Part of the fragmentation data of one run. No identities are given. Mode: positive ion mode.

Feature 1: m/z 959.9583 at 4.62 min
VERY STRONG (over 60%): 959.960 | MEDIUM (5 to 25%): 195.144	243.103	313.065	343.293	357.129	436.135	633.156	653.161	665.000	723.770	775.178	797.563	823.295	867.412	956.377	956.535	957.975

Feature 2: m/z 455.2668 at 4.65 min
VERY STRONG (over 60%): 103.079	147.102	215.920	224.129	452.791 | STRONG (25 to 60%): 131.107	177.111	209.067	235.151	245.131	319.174	334.826	355.091	394.968	414.181	429.988	430.833	453.257

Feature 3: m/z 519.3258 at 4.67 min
VERY STRONG (over 60%): 103.074	117.090	177.110	507.495 | STRONG (25 to 60%): 133.085	147.100	161.115	191.127 | MEDIUM (5 to 25%): 148.105	187.111	199.090	231.142	235.161	298.191	347.208	498.497	508.005	516.502

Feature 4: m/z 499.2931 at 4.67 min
VERY STRONG (over 60%): 499.299 | STRONG (25 to 60%): 103.074 | MEDIUM (5 to 25%): 89.057	144.076	147.102	173.097	177.112	202.108	213.117	271.927	351.130	383.863	471.919	496.280	496.316	496.779	496.814	497.312

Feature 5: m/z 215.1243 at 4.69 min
VERY STRONG (over 60%): 105.055 | STRONG (25 to 60%): 179.097 | MEDIUM (5 to 25%): 123.065	131.927	174.965	200.959	215.125

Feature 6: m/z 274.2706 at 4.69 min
VERY STRONG (over 60%): 274.273 | MEDIUM (5 to 25%): 244.922	256.258	257.921 | WEAK (up to 5%): 162.048	170.994	228.109	263.124

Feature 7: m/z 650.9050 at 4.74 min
VERY STRONG (over 60%): 650.900 | STRONG (25 to 60%): 103.079	117.092	147.100 | MEDIUM (5 to 25%): 102.070	177.108	180.107	235.157	250.161	255.187	271.152	364.952	389.832	438.809	470.078	513.937	553.325	648.913

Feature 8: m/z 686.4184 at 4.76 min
VERY STRONG (over 60%): 103.074	161.114 | STRONG (25 to 60%): 117.091	131.110	194.139	218.096	283.169	302.697	323.205	335.984	398.769	412.289	418.134	496.301	542.770	614.292	683.888	686.417

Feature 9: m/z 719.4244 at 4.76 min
VERY STRONG (over 60%): 719.428 | STRONG (25 to 60%): 716.943 | MEDIUM (5 to 25%): 117.092	131.105	133.084	147.100	177.118	194.892	311.160	391.187	435.002	500.286	517.789	534.783	567.578	589.175	716.427	717.459

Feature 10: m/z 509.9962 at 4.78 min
VERY STRONG (over 60%): 103.073	498.484	507.501 | STRONG (25 to 60%): 133.085	147.116	224.134	257.126	344.892	402.065	480.474	481.932	507.998 | MEDIUM (5 to 25%): 199.122	398.723	423.063	424.462	466.082	490.811

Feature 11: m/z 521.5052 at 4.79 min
VERY STRONG (over 60%): 507.494 | STRONG (25 to 60%): 103.076	133.093	133.118	144.079	147.102	190.949	217.123	226.149	339.985	375.848	413.812	423.093	433.936	465.486	469.523	496.401	519.306

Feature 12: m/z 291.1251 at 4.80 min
VERY STRONG (over 60%): 219.013	269.914	291.127 | STRONG (25 to 60%): 170.996	179.026	189.007	201.004	232.930	235.901	244.956	272.886	282.120	282.166	282.778	289.167 | MEDIUM (5 to 25%): 261.034	275.088	289.127

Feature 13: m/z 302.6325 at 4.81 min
VERY STRONG (over 60%): 158.992	183.176	219.015	261.031	282.130	291.129 | STRONG (25 to 60%): 126.028	177.004	182.992	184.131	228.110	250.947	254.911	269.908	281.889	282.277	290.904	293.135

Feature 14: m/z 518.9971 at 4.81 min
VERY STRONG (over 60%): 507.498 | STRONG (25 to 60%): 498.492 | MEDIUM (5 to 25%): 104.074	131.007	142.917	177.114	260.973	275.191	379.204	395.658	409.349	420.086	444.857	466.808	498.589	498.997	508.513	517.000

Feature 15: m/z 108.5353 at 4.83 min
VERY STRONG (over 60%): 98.514 | STRONG (25 to 60%): 100.034

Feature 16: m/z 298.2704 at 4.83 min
VERY STRONG (over 60%): 280.262 | STRONG (25 to 60%): 298.272 | MEDIUM (5 to 25%): 153.102	170.196	175.092	218.956	248.276	250.252	251.256	262.249	270.941	275.903	279.177	279.229	281.253	281.287	281.896	283.351

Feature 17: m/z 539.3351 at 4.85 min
VERY STRONG (over 60%): 103.075 | STRONG (25 to 60%): 117.092	147.100	161.118 | MEDIUM (5 to 25%): 133.082	177.113	191.125	192.123	236.178	267.182	275.179	294.237	323.216	346.194	475.295	483.317	536.648	537.301

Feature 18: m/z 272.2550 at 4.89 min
VERY STRONG (over 60%): 272.257 | MEDIUM (5 to 25%): 104.074	254.248 | WEAK (up to 5%): 133.051	137.000	159.961	182.071	192.990	227.946	232.034	237.229	243.112	250.932	252.966	255.249	256.249	258.920	269.921

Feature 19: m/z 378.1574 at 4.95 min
VERY STRONG (over 60%): 181.991	207.140	228.094	258.882	273.868	275.127	307.039	309.951	331.189	354.897 | STRONG (25 to 60%): 274.042	310.912	360.149	360.177	361.147	362.162

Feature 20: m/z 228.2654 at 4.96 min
VERY STRONG (over 60%): 228.267 | WEAK (up to 5%): 209.958

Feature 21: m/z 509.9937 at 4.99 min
VERY STRONG (over 60%): 498.487	507.494 | STRONG (25 to 60%): 508.005 | MEDIUM (5 to 25%): 133.081	158.087	210.917	229.922	238.956	263.881	361.946	368.875	372.810	395.486	472.965	484.260	486.283	498.986	499.998

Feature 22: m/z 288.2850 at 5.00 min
VERY STRONG (over 60%): 288.288 | STRONG (25 to 60%): 270.274 | MEDIUM (5 to 25%): 217.153	270.917	271.294 | WEAK (up to 5%): 194.904	257.209	257.325	258.302

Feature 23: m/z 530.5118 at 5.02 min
VERY STRONG (over 60%): 133.086 | STRONG (25 to 60%): 89.058	103.076	129.088	177.113	251.149	282.849	283.173	356.309	437.766	498.497	506.285	507.488	510.552	528.524 | MEDIUM (5 to 25%): 265.008	399.343	523.296

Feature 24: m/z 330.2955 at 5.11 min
VERY STRONG (over 60%): 294.279 | MEDIUM (5 to 25%): 161.064	193.032	216.125	254.247	264.266	265.309	266.281	274.264	282.279	292.258	295.278	296.904	306.931	312.288	313.922	321.882	330.295

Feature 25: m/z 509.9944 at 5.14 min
VERY STRONG (over 60%): 117.092	498.497	507.498 | STRONG (25 to 60%): 89.060	103.075	133.087	135.107	161.116	192.135	243.165	340.864	352.788	375.252	400.280	442.390	480.473	506.815	507.989

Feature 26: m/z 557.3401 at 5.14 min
VERY STRONG (over 60%): 557.341 | STRONG (25 to 60%): 177.113 | MEDIUM (5 to 25%): 89.058	121.087	131.121	191.124	213.145	388.260	395.806	418.778	418.911	442.994	455.200	497.809	507.407	516.775	527.287	555.654

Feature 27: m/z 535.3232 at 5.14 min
VERY STRONG (over 60%): 535.327 | STRONG (25 to 60%): 199.092	487.825 | MEDIUM (5 to 25%): 87.046	89.060	117.089	131.101	133.967	145.121	147.131	227.976	233.936	272.156	424.317	439.815	491.251	532.856	533.386

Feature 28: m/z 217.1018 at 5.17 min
VERY STRONG (over 60%): 217.105 | MEDIUM (5 to 25%): 111.117	126.043	174.945	180.950	185.102 | WEAK (up to 5%): 188.080

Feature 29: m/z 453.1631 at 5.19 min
VERY STRONG (over 60%): 453.166 | MEDIUM (5 to 25%): 117.088	133.086	153.100	169.058	189.045	191.122	193.773	204.123	209.121	247.085	259.148	312.179	328.170	353.871	387.117	408.859	423.255

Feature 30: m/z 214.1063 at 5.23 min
VERY STRONG (over 60%): 204.015 | STRONG (25 to 60%): 95.102	123.114	140.007	186.007	194.947	203.099	212.107 | MEDIUM (5 to 25%): 95.067	95.086	124.117	158.010	160.018	167.990	176.019	182.192	183.166	205.029

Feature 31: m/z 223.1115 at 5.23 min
VERY STRONG (over 60%): 109.101	193.941	204.011	206.975 | STRONG (25 to 60%): 143.975	159.000	176.014	196.042 | MEDIUM (5 to 25%): 194.144	209.862

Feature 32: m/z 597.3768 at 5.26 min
VERY STRONG (over 60%): 103.074	117.091 | STRONG (25 to 60%): 133.085	147.103 | MEDIUM (5 to 25%): 89.059	134.095	161.115	165.112	177.117	191.124	195.116	209.130	213.110	238.151	247.151	279.175	315.174	594.338

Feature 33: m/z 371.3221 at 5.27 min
VERY STRONG (over 60%): 268.263 | MEDIUM (5 to 25%): 269.264	371.326 | WEAK (up to 5%): 254.248

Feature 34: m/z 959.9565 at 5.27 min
VERY STRONG (over 60%): 959.959 | STRONG (25 to 60%): 552.821	573.332	692.387	783.442 | MEDIUM (5 to 25%): 374.209	423.980	477.799	716.700	720.193	733.735	736.907	781.752	824.638	825.546	826.703	826.737	848.888

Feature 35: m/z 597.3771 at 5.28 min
VERY STRONG (over 60%): 103.076	117.092	133.086	147.101 | STRONG (25 to 60%): 89.060	104.076	131.106	161.113	175.134	177.109	191.126	311.198	595.332	595.849 | MEDIUM (5 to 25%): 180.130	201.128	205.145	493.290

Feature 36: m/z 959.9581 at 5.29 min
VERY STRONG (over 60%): 959.967 | MEDIUM (5 to 25%): 258.945	270.089	310.927	334.883	360.170	395.482	488.315	576.845	580.973	689.111	805.630	812.066	824.341	828.788	893.098	951.046	957.983

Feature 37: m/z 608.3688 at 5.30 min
VERY STRONG (over 60%): 608.375 | MEDIUM (5 to 25%): 89.058	103.076	117.090	147.101	161.114	191.126	289.181	605.895	606.391	606.714 | WEAK (up to 5%): 101.063	103.096	133.087	163.105	322.875	381.245	605.357

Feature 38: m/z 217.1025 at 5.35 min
VERY STRONG (over 60%): 217.104 | MEDIUM (5 to 25%): 131.009	176.980	192.980

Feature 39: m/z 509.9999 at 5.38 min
VERY STRONG (over 60%): 89.059	103.076	133.085	177.111	191.127 | STRONG (25 to 60%): 117.092	146.094	147.100	161.115	191.159	221.136	222.946	235.153	253.158	498.489	499.003	507.300	507.500

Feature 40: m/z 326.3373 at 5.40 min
VERY STRONG (over 60%): 326.340 | MEDIUM (5 to 25%): 93.069	146.056	160.992	179.941	200.940	222.922	249.129	268.260	270.856	277.177	291.961	308.917	324.336 | WEAK (up to 5%): 315.014	324.189

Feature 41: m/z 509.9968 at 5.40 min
VERY STRONG (over 60%): 89.057	133.082	191.130	507.515 | STRONG (25 to 60%): 103.074	131.105	177.110	190.094	276.909	284.844	339.938	400.734	421.235	422.144	482.930	498.486	506.976 | MEDIUM (5 to 25%): 452.000

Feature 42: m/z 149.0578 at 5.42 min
VERY STRONG (over 60%): 149.058 | STRONG (25 to 60%): 105.032 | WEAK (up to 5%): 131.970

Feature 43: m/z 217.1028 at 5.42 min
VERY STRONG (over 60%): 217.100 | MEDIUM (5 to 25%): 106.033	209.044	215.020

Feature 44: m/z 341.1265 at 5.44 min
VERY STRONG (over 60%): 341.129 | STRONG (25 to 60%): 172.940	190.951	208.962	268.261 | MEDIUM (5 to 25%): 136.920	142.050	150.004	154.932	159.076	191.019	225.165	228.122	269.259	294.285	302.171	307.145	323.113

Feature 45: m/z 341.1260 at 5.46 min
VERY STRONG (over 60%): 341.127 | STRONG (25 to 60%): 136.919	154.932	323.114 | MEDIUM (5 to 25%): 159.081	172.942	174.935	190.952	208.967	231.971	247.018	268.264	269.261	286.884	305.109	311.883	322.883	323.146

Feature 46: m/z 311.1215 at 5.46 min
VERY STRONG (over 60%): 142.939 | STRONG (25 to 60%): 202.859	238.871	309.123	309.165 | MEDIUM (5 to 25%): 271.121

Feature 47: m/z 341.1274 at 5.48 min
VERY STRONG (over 60%): 136.920	190.953	268.266	294.276 | STRONG (25 to 60%): 157.083	172.947	192.943	226.971	270.917	275.198	300.099	302.888	320.022	326.869	339.115	339.223 | MEDIUM (5 to 25%): 282.281	296.301

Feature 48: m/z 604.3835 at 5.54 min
VERY STRONG (over 60%): 103.075 | STRONG (25 to 60%): 117.090	161.117	198.131	252.096	487.131	602.331 | MEDIUM (5 to 25%): 131.105	133.083	187.118	368.261	426.279	505.322	509.295	543.762	547.497	557.310	601.705

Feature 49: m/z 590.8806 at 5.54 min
VERY STRONG (over 60%): 117.091	133.085	161.116	177.107	209.131	569.367	584.787 | STRONG (25 to 60%): 103.072	205.146	253.155	313.876	362.167	392.350	413.276	495.798	525.819	589.348	590.875

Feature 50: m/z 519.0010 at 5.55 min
VERY STRONG (over 60%): 103.073	507.497 | STRONG (25 to 60%): 117.096	133.083	177.113	191.128	205.147	275.130	498.481 | MEDIUM (5 to 25%): 159.092	167.936	171.094	257.139	325.040	336.931	368.455	400.783	471.488

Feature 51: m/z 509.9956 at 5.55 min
VERY STRONG (over 60%): 89.060	191.123	498.493	507.495 | STRONG (25 to 60%): 101.056	102.063	103.075	103.104	133.083	147.099	177.111	232.122	237.173	257.162	285.154	395.484	454.772	509.989

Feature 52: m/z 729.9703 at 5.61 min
VERY STRONG (over 60%): 147.102	209.137	729.980 | STRONG (25 to 60%): 103.074	117.093	131.107	134.088	161.119	192.132	227.160	281.195	425.267	449.811	450.297	577.367	581.267	657.612	727.503

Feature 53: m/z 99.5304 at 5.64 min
VERY STRONG (over 60%): 88.023 | STRONG (25 to 60%): 79.016	98.025 | MEDIUM (5 to 25%): 97.027

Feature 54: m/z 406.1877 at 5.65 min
VERY STRONG (over 60%): 388.182	406.190 | MEDIUM (5 to 25%): 127.018	170.998	191.041	197.130	212.919	235.037	305.994	316.850	326.159	343.815	352.145	369.153	373.895	386.895	388.263	389.181

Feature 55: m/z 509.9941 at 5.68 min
VERY STRONG (over 60%): 239.809	503.001	507.497	507.991 | STRONG (25 to 60%): 134.087	219.158	239.153	325.166	328.876	380.187	394.158	397.796	399.183	400.420	438.336	480.466	492.124	501.596

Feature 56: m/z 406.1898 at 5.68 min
VERY STRONG (over 60%): 406.191 | STRONG (25 to 60%): 127.039	222.980	242.951	250.939	369.687	388.180 | MEDIUM (5 to 25%): 109.025	163.069	236.095	260.940	269.983	365.846	367.171	376.381	386.195	390.006	397.040

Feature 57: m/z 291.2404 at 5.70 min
VERY STRONG (over 60%): 141.102 | STRONG (25 to 60%): 82.071	84.056	98.101	149.130	155.113	161.135	163.138	239.053	242.938	248.999	259.904	271.890	274.217	277.904 | MEDIUM (5 to 25%): 111.114	192.909	231.208

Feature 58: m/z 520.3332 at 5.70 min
VERY STRONG (over 60%): 498.487	520.338 | STRONG (25 to 60%): 104.103	184.075	507.498 | MEDIUM (5 to 25%): 103.075	147.106	186.987	202.106	249.165	320.915	385.461	409.813	492.294	502.339	507.995	511.232	511.988

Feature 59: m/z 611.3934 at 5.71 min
VERY STRONG (over 60%): 117.092 | STRONG (25 to 60%): 89.062	103.073	147.108	177.114	194.120	219.160	428.870	553.312	577.135	593.345 | MEDIUM (5 to 25%): 311.194	339.861	392.820	426.281	432.285	458.828	516.340

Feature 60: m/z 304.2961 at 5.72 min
VERY STRONG (over 60%): 304.299 | MEDIUM (5 to 25%): 212.237 | WEAK (up to 5%): 91.052	183.106	186.117	193.095	201.117	209.065	211.061	213.213	213.236	243.080	245.098	252.900	279.931	287.917	290.913

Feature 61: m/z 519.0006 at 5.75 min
VERY STRONG (over 60%): 507.498 | STRONG (25 to 60%): 177.104	498.499 | MEDIUM (5 to 25%): 87.081	183.131	227.944	279.187	376.011	376.820	382.770	445.817	457.276	488.586	498.981	508.004	510.012	515.972	516.495

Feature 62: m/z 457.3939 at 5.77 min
VERY STRONG (over 60%): 352.322 | STRONG (25 to 60%): 353.321	457.398 | MEDIUM (5 to 25%): 103.074	205.139	299.174	344.037	352.210	354.332	362.833	390.853	402.109	405.171	411.147	423.174	429.844	443.171	446.996

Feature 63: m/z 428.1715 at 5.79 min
VERY STRONG (over 60%): 405.160	423.173	428.177 | MEDIUM (5 to 25%): 208.001	263.879	278.010	284.187	301.913	308.103	330.842	339.344	369.141	377.997	387.105	406.170	407.999	409.154	424.179

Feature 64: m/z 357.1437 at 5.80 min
VERY STRONG (over 60%): 357.148 | STRONG (25 to 60%): 283.278	355.150 | MEDIUM (5 to 25%): 109.093	136.120	143.014	187.113	238.947	239.127	253.913	262.918	267.906	300.906	308.900	331.184	332.653	355.289	355.342

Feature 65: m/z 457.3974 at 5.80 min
VERY STRONG (over 60%): 352.319	457.396 | STRONG (25 to 60%): 353.321 | MEDIUM (5 to 25%): 103.074	234.859	253.200	266.247	273.107	327.885	351.356	353.374	354.330	391.853	392.694	434.658	445.004	447.106	453.986

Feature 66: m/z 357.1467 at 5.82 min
VERY STRONG (over 60%): 355.154	357.148 | STRONG (25 to 60%): 130.048	296.288 | MEDIUM (5 to 25%): 148.057	172.943	255.875	260.219	281.830	282.279	297.298	329.891	331.208	336.889	338.884	350.202	355.233	355.366

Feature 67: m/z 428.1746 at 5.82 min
VERY STRONG (over 60%): 405.159	423.169 | STRONG (25 to 60%): 367.145	406.172	428.172 | MEDIUM (5 to 25%): 181.120	190.047	234.097	277.012	285.119	323.211	323.391	353.830	367.049	369.148	386.894	407.129	424.170

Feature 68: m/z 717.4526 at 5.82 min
VERY STRONG (over 60%): 717.451 | MEDIUM (5 to 25%): 132.074	133.084	161.122	235.154	347.146	395.031	405.157	451.363	494.301	561.316	653.040	695.187	697.397	701.404	704.748	714.950	715.467

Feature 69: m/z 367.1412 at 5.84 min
VERY STRONG (over 60%): 287.188	305.194	367.143 | STRONG (25 to 60%): 223.141	365.350 | MEDIUM (5 to 25%): 241.152	260.160	261.168	269.183	270.934	271.077	279.175	287.127	290.956	321.128	348.294	349.130	359.163

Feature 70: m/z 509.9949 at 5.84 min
VERY STRONG (over 60%): 103.076	117.088	137.058	191.036	247.943	267.014	321.929	335.179	348.136	407.097	456.314	463.005	466.872	507.485 | STRONG (25 to 60%): 229.909	392.387	395.477	507.292

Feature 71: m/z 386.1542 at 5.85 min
VERY STRONG (over 60%): 287.191	349.136	367.145 | STRONG (25 to 60%): 243.157	261.173	269.179	305.199	386.153 | MEDIUM (5 to 25%): 98.974	141.065	143.084	244.161	259.149	289.180	352.215	367.300	370.127	373.041

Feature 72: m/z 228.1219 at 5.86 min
VERY STRONG (over 60%): 222.026 | STRONG (25 to 60%): 204.014	211.207	217.116 | MEDIUM (5 to 25%): 95.083	109.106	121.992	123.108	140.003	158.005	168.014	168.038	176.019	186.009	194.030	215.121	226.022	226.119

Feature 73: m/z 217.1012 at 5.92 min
VERY STRONG (over 60%): 147.043	159.000	205.134 | STRONG (25 to 60%): 151.154	191.082	192.985	215.056

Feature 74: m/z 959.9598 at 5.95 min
VERY STRONG (over 60%): 959.963 | MEDIUM (5 to 25%): 159.115	267.068	354.814	424.022	556.358	659.205	698.581	716.700	729.275	742.802	784.031	839.181	856.346	886.642	916.248	939.544	957.731

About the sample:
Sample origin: Homo sapiens
Instrument: maXis
This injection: method: C18 reverse phase, ESI positive, maXis; material: facial skin swab; clinical group: healthy; extract: ethanol-water 1:1
Dataset: Shiseido skin samples
